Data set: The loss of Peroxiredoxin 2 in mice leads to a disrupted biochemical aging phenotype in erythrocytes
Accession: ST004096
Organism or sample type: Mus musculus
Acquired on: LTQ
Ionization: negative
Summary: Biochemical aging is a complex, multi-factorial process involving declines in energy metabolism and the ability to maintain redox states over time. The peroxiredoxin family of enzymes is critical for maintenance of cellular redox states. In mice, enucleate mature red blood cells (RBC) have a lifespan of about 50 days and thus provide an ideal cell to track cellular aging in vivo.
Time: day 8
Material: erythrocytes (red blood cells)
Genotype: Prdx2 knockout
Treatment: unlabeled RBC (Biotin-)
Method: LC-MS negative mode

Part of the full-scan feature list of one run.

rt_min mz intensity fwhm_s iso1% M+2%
4.29 549.1 1.0e3 4 - -
4.30 247.0 1.8e3 9 - -
4.30 424.5 1.8e3 5 - -
4.30 468.8 1.4e3 3 - -
4.30 454.9 1.3e3 3 - -
4.30 432.8 1.3e3 3 - -
4.30 520.0 1.1e3 9 - -
4.30 376.0 1.1e3 4 - -
4.30 259.1 1.0e3 5 - -
4.30 456.1 1.0e3 3 - -
4.31 350.1 1.7e3 4 - -
4.31 332.6 1.2e3 5 - -
4.31 384.7 1.1e3 11 - -
4.31 352.7 1.0e3 5 - -
4.31 392.5 2.1e3 5 - -
4.31 394.5 1.3e3 3 - -
4.31 397.2 1.1e3 3 - -
4.31 665.9 1.1e3 3 - -
4.32 127.2 5.2e3 4 - -
4.32 636.0 3.5e3 2 33 -
4.32 237.1 1.7e3 3 - -
4.32 414.8 1.5e3 3 - -
4.32 484.1 1.3e3 8 - -
4.32 564.6 1.1e3 1 - -
4.32 348.1 1.1e3 6 - -
4.32 268.1 1.1e3 3 - -
4.32 610.5 1.0e3 4 - -
4.33 312.6 4.7e3 8 - -
4.33 333.7 3.2e3 10 - -
4.33 363.7 1.6e3 3 - -
4.33 403.0 1.1e3 7 - -
4.33 355.0 1.1e3 6 - -
4.33 536.5 1.1e3 3 - -
4.34 440.5 3.8e3 9 - -
4.34 356.6 3.7e3 17 - -
4.34 416.3 3.2e3 4 - -
4.34 476.9 1.8e3 3 - -
4.34 437.9 1.7e3 4 - -
4.34 398.6 1.5e3 9 - -
4.34 415.7 1.4e3 8 - -
4.34 327.9 1.3e3 6 - -
4.34 474.7 1.3e3 3 - -
4.34 507.0 1.3e3 4 - -
4.34 389.1 1.2e3 5 34 -
4.34 272.9 2.2e3 11 - -
4.34 434.6 1.7e3 5 - -
4.34 671.1 1.6e3 4 - -
4.34 462.3 1.5e3 2 - -
4.34 338.1 1.5e3 5 - -
4.34 315.3 1.5e3 3 - -
4.34 564.2 1.5e3 2 - -
4.34 300.5 1.2e3 5 - -
4.34 543.4 1.1e3 3 - -
4.34 479.2 1.0e3 4 - -
4.34 314.1 1.0e3 8 - -
4.35 261.2 2.5e3 3 - -
4.35 496.2 1.7e3 2 - -
4.35 456.6 1.3e3 7 - -
4.35 265.1 1.2e3 7 - -
4.35 374.5 1.2e3 7 - -
4.35 341.1 1.0e3 3 - -
4.35 444.7 1.0e3 1 - -
4.36 250.2 1.7e3 3 - -
4.36 520.6 1.4e3 5 - -
4.36 350.7 1.2e3 9 - -
4.36 532.0 1.1e3 5 - -
4.36 493.2 1.0e3 7 - -
4.36 414.4 1.0e3 3 - -
4.37 228.2 3.3e3 10 - -
4.37 308.7 1.9e3 7 - -
4.37 431.0 1.1e3 2 - -
4.37 944.4 4.1e3 3 - -
4.37 548.0 3.7e3 4 33 27
4.37 248.1 2.0e3 2 - -
4.37 156.2 1.9e3 6 - -
4.37 617.4 1.8e3 4 - -
4.38 548.5 2.1e3 3 58 -
4.38 639.5 1.7e3 5 - -
4.38 313.5 1.1e3 3 - -
4.39 534.2 8.6e3 2 36 11
4.39 617.8 4.0e3 2 - -
4.39 316.8 2.8e3 4 - -
4.39 661.3 2.1e3 2 30 27
4.39 640.6 1.2e3 2 - -
4.39 555.6 1.1e3 3 - -
4.40 259.1 5.2e3 2 23 -
4.40 399.3 1.3e3 3 - -
4.40 641.3 1.2e3 5 - -
4.40 371.3 1.0e3 6 - -
4.41 225.1 2.8e3 2 - -
4.41 285.3 2.6e3 3 - -
4.41 407.8 1.6e3 5 - -
4.41 344.3 1.2e3 3 - -
4.41 312.7 5.6e3 3 - -
4.41 374.8 2.4e3 2 - -
4.41 454.3 1.2e3 8 - -
4.41 477.7 1.1e3 2 - -
4.41 316.0 1.0e3 5 - -
4.42 370.7 1.7e3 10 - -
4.42 400.4 1.4e3 4 - -
4.42 407.4 1.1e3 5 - -
4.42 274.2 1.0e3 8 - -
4.42 478.7 1.0e3 3 - -
4.43 500.9 2.0e3 4 - -
4.43 434.4 1.4e3 3 - -
4.43 338.3 1.1e3 2 - -
4.43 565.2 1.1e3 4 - -
4.43 460.4 1.0e3 3 - -
4.43 673.1 1.0e3 2 - -
4.44 206.2 6.8e3 2 - -
4.44 330.5 2.2e3 8 - -
4.44 302.8 1.6e3 4 - -
4.44 216.2 1.5e3 6 - -
4.44 336.9 1.4e3 2 - -
4.44 301.0 1.1e3 6 - -
4.44 471.7 1.0e3 3 - -
4.45 250.3 2.9e3 7 - -
4.45 515.8 2.8e3 2 38 -
4.45 242.3 2.3e3 4 - -
4.45 311.3 1.9e3 10 - -
4.45 286.2 1.8e3 5 - -
4.45 361.1 1.7e3 2 - -
4.45 303.4 1.4e3 19 - -
4.45 351.0 1.1e3 4 - -
4.46 347.0 5.8e3 3 - -
4.46 431.9 4.7e3 3 32 -
4.46 331.8 4.2e3 2 - -
4.46 285.3 2.4e3 3 - -
4.46 620.9 2.2e3 2 60 -
4.46 257.2 2.1e3 5 - -
4.46 258.3 1.6e3 3 - -
4.46 538.5 1.2e3 6 - -
4.46 634.8 1.0e3 4 - -
4.47 347.3 9.9e3 3 - -
4.47 313.2 2.1e3 4 - -
4.47 514.9 1.7e3 2 - -
4.47 262.3 1.3e3 4 - -
4.47 239.1 5.9e3 2 19 -
4.47 472.3 1.6e3 4 - -
4.48 243.0 4.1e3 24 - -
4.48 418.8 2.3e3 2 - -
4.48 226.2 1.4e3 3 - -
4.48 516.4 1.4e3 7 - -
4.48 467.9 1.3e3 3 - -
4.49 442.7 1.8e3 2 - -
4.49 327.1 1.8e3 6 - -
4.49 397.9 1.4e3 12 - -
4.49 365.4 1.3e3 10 - -
4.49 335.6 1.2e3 4 - -
4.49 310.5 1.1e3 7 - -
4.49 473.1 1.1e3 4 - -
4.49 323.2 1.1e3 8 - -
4.49 461.7 1.1e3 5 - -
4.49 340.7 1.1e3 2 - -
4.50 106.0 9.2e3 4 - -
4.50 416.7 1.9e3 9 - -
4.50 456.6 1.7e3 3 - -
4.50 373.6 1.5e3 7 - -
4.50 433.7 1.4e3 3 - -
4.50 387.6 1.3e3 3 - -
4.50 332.7 1.3e3 11 - -
4.50 321.6 1.3e3 4 - -
4.50 423.1 1.1e3 5 - -
4.50 531.5 1.1e3 3 - -
4.50 522.4 1.0e3 3 - -
4.50 555.6 1.0e3 3 - -
4.50 407.5 1.9e3 6 45 -
4.50 370.1 1.6e3 4 - -
4.50 350.7 1.3e3 6 - -
4.50 500.9 1.1e3 4 - -
4.50 550.3 1.1e3 3 - -
4.50 455.9 1.1e3 6 - -
4.50 468.8 1.1e3 4 - -
4.50 380.9 1.1e3 2 - -
4.50 426.6 1.0e3 3 - -
4.51 528.2 2.2e3 5 44 -
4.51 348.3 1.7e3 5 - -
4.51 449.1 1.6e3 5 - -
4.51 441.3 1.2e3 3 - -
4.51 403.6 1.2e3 4 - -
4.51 414.7 1.2e3 11 - -
4.51 506.8 1.2e3 3 - -
4.51 443.7 1.0e3 5 - -
4.52 249.2 2.1e3 5 - -
4.52 579.1 1.4e3 6 - -
4.52 503.6 1.4e3 3 - -
4.52 252.0 1.2e3 15 - -
4.52 315.4 1.2e3 5 - -
4.52 406.5 1.1e3 5 - -
4.52 451.5 1.0e3 3 - -
4.53 264.5 1.9e3 9 - -
4.53 518.4 1.5e3 6 - -
4.53 480.6 1.3e3 5 - -
4.53 496.4 1.4e3 2 - -
4.53 437.0 1.2e3 6 - -
4.53 568.0 1.2e3 4 - -
4.53 590.4 1.2e3 3 - -
4.53 672.1 1.1e3 3 - -
4.53 655.0 1.1e3 4 - -
4.53 411.6 1.0e3 4 - -
